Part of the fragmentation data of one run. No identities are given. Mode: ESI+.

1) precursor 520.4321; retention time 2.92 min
95.083/60 104.107/42 119.090/67 133.061/47 133.095/47 135.087/72 143.087/25 145.100/99 147.119/75 177.104/55 184.073/446 205.156/275 209.152/119 217.273/30 223.166/338 239.166/64 249.181/195 279.226/137 331.278/112 353.213/77 391.296/203 421.344/84 460.272/44 467.392/859 476.177/90 485.390/226 503.230/138 503.297/307 503.315/400 503.401/307 503.415/999.

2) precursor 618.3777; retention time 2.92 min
88.112/485 119.084/16 337.225/19 338.232/14 397.203/35 410.193/10 531.261/12 531.282/76 616.372/25 618.371/999.

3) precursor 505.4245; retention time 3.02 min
59.062/39 88.112/71 147.020/234 165.093/32 177.095/67 177.128/100 243.020/248 309.210/133 371.224/194 385.226/49 385.253/247 386.224/49 386.264/99 425.374/259 445.246/425 445.279/212 449.186/302 469.391/182 487.357/222 488.287/167 488.359/56 505.422/999.

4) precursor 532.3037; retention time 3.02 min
91.056/21 111.046/23 119.086/999 120.089/337 131.085/35 133.064/170 134.067/97 135.078/22 235.147/65 236.155/27 237.164/296 243.107/37 244.104/32 262.123/21 263.128/111 264.132/112 279.124/83 307.115/51 308.118/66 397.202/64 398.207/175 411.181/75 412.181/94.

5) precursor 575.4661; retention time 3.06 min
59.063/16 279.113/35 335.167/57 369.222/40 377.095/134 389.339/41 431.337/43 433.156/468 471.189/60 515.360/47 521.443/16 539.434/96 557.453/449 575.470/999.

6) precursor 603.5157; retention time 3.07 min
59.064/11 305.271/18 321.263/8 323.277/318 439.201/7 541.238/16 543.240/16 543.371/40 571.887/17 585.483/22 603.515/999.

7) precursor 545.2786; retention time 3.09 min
119.086/73 169.002/35 183.045/293 229.005/723 379.120/104 435.168/999 545.284/748.

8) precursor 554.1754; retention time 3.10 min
73.047/31 184.068/59 207.033/120 209.014/26 223.062/320 225.038/49 266.990/95 267.001/210 268.980/29 281.053/265 285.008/89 297.089/72 299.063/88 315.096/32 345.899/22 355.070/958 371.102/999 419.191/49 420.188/49 429.095/37 519.145/68 537.138/42 554.175/256.

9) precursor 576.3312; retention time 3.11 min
91.058/40 119.084/328 133.063/98 263.135/120 307.118/195 397.193/146 411.163/22 531.272/999 559.289/50.

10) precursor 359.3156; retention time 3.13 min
136.931/139 196.986/42 296.297/999 341.302/275 342.097/723 342.298/498 342.326/83 347.848/83.

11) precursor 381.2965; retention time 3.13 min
172.946/40 260.956/99 278.977/77 323.223/166 341.231/85 381.297/999.

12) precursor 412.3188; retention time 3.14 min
89.063/49 107.071/94 149.023/119 150.027/64 275.259/999 323.235/70 324.729/23 351.178/73 352.314/453 377.196/25 377.235/25 377.339/25 394.414/52 395.289/192 412.321/260.

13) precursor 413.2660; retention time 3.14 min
171.011/38 276.259/48 301.151/150 352.309/36 413.270/999.

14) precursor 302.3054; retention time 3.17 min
95.090/29 99.081/119 137.095/35 140.919/106 165.182/153 267.140/146 267.193/999 267.232/195 285.202/227 285.275/202.

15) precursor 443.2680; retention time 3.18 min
309.211/356 309.239/40 323.227/999 324.231/27 327.220/192 341.235/408 359.244/76 359.261/29 383.248/361 383.271/30 401.264/109 443.264/342.

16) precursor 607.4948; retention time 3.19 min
165.093/82 323.225/999 341.239/393 359.244/39 409.775/28 430.388/79 431.391/162 505.238/23 547.245/40 607.497/647.

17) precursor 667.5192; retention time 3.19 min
309.211/190 323.226/286 327.220/70 341.238/118 345.222/8 359.245/12 367.280/7 383.241/55 553.423/6 607.497/282 625.507/42 649.487/13 667.516/999.

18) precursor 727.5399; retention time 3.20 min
309.209/179 323.227/118 327.221/74 341.237/46 383.249/103 443.269/259 607.496/130 625.507/20 667.518/999 685.529/37 727.538/70.

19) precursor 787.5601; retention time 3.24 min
309.211/197 327.220/88 383.248/117 401.257/51 441.865/20 443.269/999 461.273/59 635.492/90 653.508/102 667.520/291 727.542/448 787.565/706.

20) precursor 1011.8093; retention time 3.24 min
309.211/40 383.247/25 635.491/29 653.502/34 667.519/999 685.530/46 727.542/133 951.784/28 1011.811/950.

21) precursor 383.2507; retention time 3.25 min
309.210/30 323.226/999 341.236/364 341.259/28 383.254/167.

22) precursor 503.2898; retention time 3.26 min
158.998/25 309.210/504 323.225/980 327.221/220 341.237/372 359.245/47 383.247/350 401.259/114 443.266/999 461.283/54.

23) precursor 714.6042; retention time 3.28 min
184.072/104 313.128/29 367.281/187 368.285/292 369.185/25 369.202/33 369.291/300 370.199/24 370.291/103 427.323/191 543.177/66 543.202/48 579.529/34 599.248/268 599.395/24 653.546/25 654.356/21 654.485/25 654.537/99 654.567/27 654.590/44 655.318/850 679.567/251 697.362/999 697.405/78 697.496/33 697.596/26.

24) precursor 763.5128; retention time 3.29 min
309.211/139 327.219/62 383.243/85 401.257/146 419.221/31 419.240/18 437.236/18 475.293/54 583.208/21 597.188/16 635.482/151 635.510/16 653.494/197 667.518/148 685.524/38 686.471/6 690.436/11 703.390/40 703.516/17 705.464/10 727.407/6 727.538/270 763.508/999.

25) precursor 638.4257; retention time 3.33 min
59.063/248 525.179/7 570.395/9 578.271/5 582.244/35 636.351/6 638.427/999.

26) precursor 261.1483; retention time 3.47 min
98.975/999 99.977/294 140.003/327 141.004/306 141.040/219 158.995/255 160.001/163 177.008/196 177.045/49 201.042/209 218.991/109.

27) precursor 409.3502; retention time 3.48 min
57.074/29 71.088/83 113.132/35 114.134/25 125.086/26 143.090/21 149.023/999 150.026/582 167.033/128 168.036/85 261.154/33 279.164/64 280.163/66 349.251/64 391.245/23 392.287/656 409.352/683.

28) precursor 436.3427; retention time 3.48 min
71.086/47 149.022/999 167.038/235 213.938/123 271.949/184 279.161/210 279.179/93 391.284/877 401.249/112.

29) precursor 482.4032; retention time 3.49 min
88.115/66 89.059/66 133.083/467 177.114/94 195.124/98 223.067/158 243.079/165 273.995/58 283.175/999 465.375/760.

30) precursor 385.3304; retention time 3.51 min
95.094/174 107.088/554 125.080/999 273.092/885 282.963/601.

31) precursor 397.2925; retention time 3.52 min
101.061/126 149.025/999 150.025/380 155.033/208 173.042/436 187.917/57 213.131/244 234.963/128 256.970/636 262.151/203 285.176/212 323.221/75 323.233/290 337.241/77 380.219/326.

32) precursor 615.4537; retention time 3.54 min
89.061/25 133.088/31 177.109/21 203.105/8 221.135/16 265.168/17 281.247/36 299.255/40 300.258/18 317.182/28 317.269/19 318.281/9 319.193/9 329.226/29 413.267/86 481.204/116 495.215/39 495.226/24 495.243/12 499.229/111 555.255/175 570.385/51 579.507/38 597.436/13 598.444/13 606.920/26 606.944/70 615.455/999.

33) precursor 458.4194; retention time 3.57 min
71.088/54 88.111/146 173.040/140 198.988/30 315.191/38 323.223/307 324.228/999 342.239/79 360.250/203 397.257/191 398.296/697 416.283/218 416.301/457 441.325/135 458.416/352.

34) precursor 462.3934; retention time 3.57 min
69.068/19 131.085/38 135.080/39 145.097/27 150.090/55 151.076/130 165.072/57 166.091/43 167.067/271 177.088/45 209.116/16 237.162/374 341.008/41 341.022/93 402.249/22 426.368/69 429.090/116 433.358/93 444.389/525 445.119/231 445.269/106 445.371/298 462.388/999.

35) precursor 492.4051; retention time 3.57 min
60.083/24 102.128/999 251.049/210 269.150/105 307.106/140 321.149/57 363.175/419 419.233/292 475.298/740 492.403/329.

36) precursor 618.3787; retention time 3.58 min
88.114/459 556.248/137 558.204/138 618.373/999.

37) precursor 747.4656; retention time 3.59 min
276.090/38 294.107/79 365.318/133 456.215/198 506.202/885 562.256/439 579.271/167 618.310/970 618.342/201 674.387/421 687.208/303 729.485/188 747.472/999.

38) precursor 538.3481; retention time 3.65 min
86.096/26 104.107/378 119.084/445 169.129/74 184.071/361 189.161/39 193.158/79 205.149/82 223.068/85 235.165/262 253.176/846 281.057/271 283.052/192 327.230/154 365.328/218 387.253/999 401.234/380 418.169/408 478.282/187 497.287/127 521.308/325 521.330/433.

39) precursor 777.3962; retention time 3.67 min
163.111/91 219.176/42 430.085/24 486.148/90 536.125/25 542.204/65 592.186/107 648.243/229 704.310/999 760.373/937 777.400/348.

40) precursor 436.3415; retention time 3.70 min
57.072/66 71.086/24 133.083/50 149.023/881 167.032/430 261.149/140 291.205/198 391.266/172 391.283/478 391.302/372 419.371/999.

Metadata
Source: Homo sapiens
Sample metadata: clinical group: control; material: plasma
Title: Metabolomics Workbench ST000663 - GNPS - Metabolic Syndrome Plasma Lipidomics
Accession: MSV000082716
